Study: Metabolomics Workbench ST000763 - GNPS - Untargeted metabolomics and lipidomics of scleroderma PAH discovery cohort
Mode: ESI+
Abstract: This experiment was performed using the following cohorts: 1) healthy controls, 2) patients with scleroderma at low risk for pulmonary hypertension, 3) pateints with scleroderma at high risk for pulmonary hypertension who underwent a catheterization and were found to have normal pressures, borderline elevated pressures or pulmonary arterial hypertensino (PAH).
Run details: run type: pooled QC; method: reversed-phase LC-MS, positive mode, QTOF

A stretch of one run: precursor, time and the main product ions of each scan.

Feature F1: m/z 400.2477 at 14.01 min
88.1135;100.0
400.2487;54.6
74.0984;8.5
339.9707;7.5
383.2794;4.8
88.0762;4.5
271.1549;3.9
383.2286;2.5
279.9323;2.5
338.9659;2.3
128.9525;1.1
220.9209;1.0
339.8952;1.0
339.9272;1.0

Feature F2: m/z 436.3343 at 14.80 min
391.2848;100.0
149.0228;96.4
271.9771;19.1
167.0335;18.2
88.1129;16.5
419.3130;16.5
279.1586;13.9
353.2188;8.0
263.0552;6.5
348.0226;5.6
261.1463;4.9
353.1848;4.7
419.2368;4.1
348.0467;3.8
213.9321;3.7
315.9282;3.6
113.1337;3.5
71.0892;3.4
84.0810;2.3
57.0746;2.3
85.0994;1.9
227.1376;1.5
102.1277;1.3
113.0614;1.1

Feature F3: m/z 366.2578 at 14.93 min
279.0931;100.0
88.1133;59.1
201.0462;8.9
223.1073;5.2
331.2557;4.4
324.1992;2.5
282.1820;2.4
263.0159;2.1
305.9490;1.7
306.1507;1.2
102.1297;1.2
265.1179;1.2
181.0597;1.1
286.8988;1.1
84.0810;1.1
283.1755;1.0

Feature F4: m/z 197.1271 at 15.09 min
197.1273;100.0
155.0830;42.9
113.0359;41.3
155.9777;24.7
113.9506;22.6
114.9516;16.1
155.1196;15.3
154.9760;14.4
80.9499;12.6
88.1126;12.5
115.0895;10.6
113.0695;10.2
141.0907;6.5
123.0845;3.0
114.0916;2.9
72.9395;2.9
71.9438;2.9
96.0443;2.7
57.0729;2.6
138.0903;2.4
137.0705;2.4
72.0473;2.3
69.9653;2.3
152.9292;1.7
88.0746;0.6

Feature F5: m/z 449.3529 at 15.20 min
59.0634;100.0
328.9825;5.2
366.2194;4.9
88.1140;3.6
350.3385;2.4
367.1565;1.8
389.0649;1.3

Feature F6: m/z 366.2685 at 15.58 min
279.0935;100.0
88.1131;53.9
201.0472;10.9
223.1069;3.4
331.2530;3.2
263.0168;1.9
283.1747;1.8
348.9797;1.5
181.0583;1.5
282.1804;1.5
324.1852;1.4
296.9124;1.3
331.9506;1.1
324.2046;1.1
84.0832;1.1

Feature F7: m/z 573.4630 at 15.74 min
573.4671;100.0
59.0631;21.5
513.1836;5.7
453.1779;1.8
437.2118;1.2
455.2264;0.6

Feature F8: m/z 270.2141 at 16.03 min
270.2140;100.0
252.9728;48.1
253.1678;30.5
209.9693;24.4
216.9277;16.8
88.1138;16.4
183.1131;15.9
253.1337;15.0
228.1300;14.7
234.9412;14.4
197.0781;14.2
142.0863;13.2
252.2001;12.8
99.0819;12.7
198.1627;12.3
169.0935;12.2
187.9966;12.0
252.1623;11.7
235.0942;11.3
127.0887;10.6
168.0997;10.5
228.1580;10.2
141.0981;10.0
211.1450;9.8
186.9958;9.2
184.9813;8.7
74.0979;8.4
126.0898;8.3

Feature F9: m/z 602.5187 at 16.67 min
602.5170;100.0
88.1133;42.0
88.0767;4.1
542.2302;1.9
537.2474;1.6
525.2043;0.7

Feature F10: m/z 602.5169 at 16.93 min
602.5165;100.0
88.1132;45.1
88.0769;3.5
525.2216;3.0
555.2765;1.3

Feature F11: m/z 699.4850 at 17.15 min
699.4930;100.0
601.5172;26.0
579.5366;21.8
639.1695;1.4
429.2387;0.9
253.2547;0.9
120.9676;0.8
682.4929;0.8

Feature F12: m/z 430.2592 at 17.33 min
430.2531;100.0
88.1135;61.4
102.1282;50.5
344.9818;13.1
100.1139;8.9
325.9419;8.4
369.9353;7.2
240.9654;4.1
326.0019;3.2
262.9840;2.9
88.0773;2.1
107.9679;0.9
103.1316;0.9
384.3287;0.9
104.9930;0.7

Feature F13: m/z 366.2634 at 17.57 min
279.0933;100.0
88.1136;55.1
366.2602;20.1
201.0473;10.1
331.2545;3.4
223.1067;3.2
282.1813;2.7
263.0185;2.2
324.1878;1.3
306.1635;1.2
84.0817;1.0
296.9157;1.0
257.2075;1.0

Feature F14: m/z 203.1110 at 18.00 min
82.9994;100.0
143.0570;93.5
101.0091;93.2
203.1141;33.9
143.0191;17.7
173.0990;10.2
143.0342;9.9
161.0654;7.9
161.9955;5.9
84.0023;5.7
151.0743;3.8
101.9460;3.1
120.9463;1.7

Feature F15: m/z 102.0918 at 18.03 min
60.0473;100.0
102.0933;57.5
60.0831;16.1
58.0682;9.9
74.0984;7.8
72.0817;2.7
59.0650;1.7
57.0733;1.4
84.0845;1.0

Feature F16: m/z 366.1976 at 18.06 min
279.0919;100.0
88.1136;24.5
262.0099;14.1
223.1016;9.4
283.1794;8.5
180.0910;7.8
200.0163;7.5
201.0488;7.4
282.1756;7.3
181.0665;6.5
201.0405;5.8
314.9202;5.2
265.1563;4.7
204.9408;4.2
324.9564;3.9
313.9379;3.9
296.9001;3.8
283.9887;3.7
283.1480;3.7
264.9546;3.5
263.0175;3.5
260.0844;3.5
245.9817;3.4
128.0853;3.3
201.9522;3.1
170.0841;2.8
348.9924;2.7
331.9433;2.6

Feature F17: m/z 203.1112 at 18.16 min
82.9994;100.0
143.0544;98.2
101.0116;90.6
203.1114;62.1
143.0182;23.2
161.0636;20.5
128.9561;14.7
143.0338;11.6
161.9641;8.2
111.0035;3.4

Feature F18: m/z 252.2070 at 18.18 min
252.2073;100.0
168.1135;62.1
235.1680;56.5
210.1584;40.3
126.0678;39.8
210.1143;10.0
151.0863;10.0
179.1073;9.1
210.1373;8.6
169.0985;8.2
101.0624;6.8
151.0491;6.8
150.0263;6.7
108.0527;6.6
84.0790;5.2
210.1241;5.0
102.1273;4.9
109.0385;4.7
88.1154;3.4
153.0952;3.3
57.0714;2.8
123.0533;2.7
95.0565;2.4
168.0406;2.4
159.0682;2.3
210.0855;1.8
193.0874;1.7
168.0740;1.6

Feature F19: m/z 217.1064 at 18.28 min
98.9756;100.0
217.1044;70.6
158.0132;47.0
157.0202;39.9
155.0703;10.1
54.9896;6.7
114.9195;6.6
198.8999;6.0
159.0339;5.7
156.9361;5.4
158.9405;4.3
175.9804;3.4
97.9932;3.4
173.0865;3.4
158.9983;3.2
115.9661;2.8
111.0493;2.7
172.0195;2.2
71.9560;2.2
156.9573;2.1
58.0663;2.0
59.0678;1.3

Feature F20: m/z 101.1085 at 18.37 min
101.1085;100.0
59.0636;39.2
84.0897;13.4
56.0610;10.4
55.0586;7.6
83.0853;1.6
60.0480;1.3
83.0034;1.1
59.0874;0.7
54.0453;0.7

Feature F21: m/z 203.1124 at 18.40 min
82.9987;100.0
143.0555;93.4
101.0094;89.4
203.1140;36.8
143.0180;30.9
161.0639;12.4
111.0002;7.3
161.9705;6.9
101.9500;6.1
123.0819;5.8
83.9993;5.2
184.9759;4.7
102.9701;3.5
161.0874;3.3
144.0328;3.1
128.9678;3.0
98.0973;2.6
83.0190;2.4
128.9578;2.0
98.9751;1.7
185.0459;1.2
161.1035;1.1
142.9941;1.0
143.0870;1.0
142.0337;1.0

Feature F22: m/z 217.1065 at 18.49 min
98.9762;100.0
217.1045;75.3
158.0128;45.3
157.0178;37.2
155.0701;10.0
114.9182;7.6
175.9848;7.4
54.9884;6.1
200.1445;4.8
118.0841;4.0
111.0466;3.3
97.9922;3.1
156.9292;3.0
173.0807;2.6
180.9829;2.0
156.9672;1.8
115.9621;1.6
55.9608;1.5
71.9549;1.2
59.0630;1.1
127.0747;1.1

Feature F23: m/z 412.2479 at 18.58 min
100.1125;100.0
412.2460;84.7
83.0871;8.2
325.2779;7.5
88.1103;5.2
310.1889;4.9
210.1541;4.0
351.9632;3.9
229.9355;3.1
193.9283;2.9
102.1290;2.1
55.0612;1.5
290.8462;1.2

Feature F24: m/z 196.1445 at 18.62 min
154.9774;100.0
113.9512;98.4
196.1431;53.0
154.0982;23.9
112.0510;19.5
69.9624;13.4
71.9412;10.6
179.1283;6.2
179.0885;5.7
151.0927;5.2
137.0440;3.5
137.1067;3.0
54.9407;2.7
154.0629;2.4
151.9260;2.3
110.9847;1.8
154.1350;1.6
131.9666;1.5
113.9853;1.4
73.0305;1.1
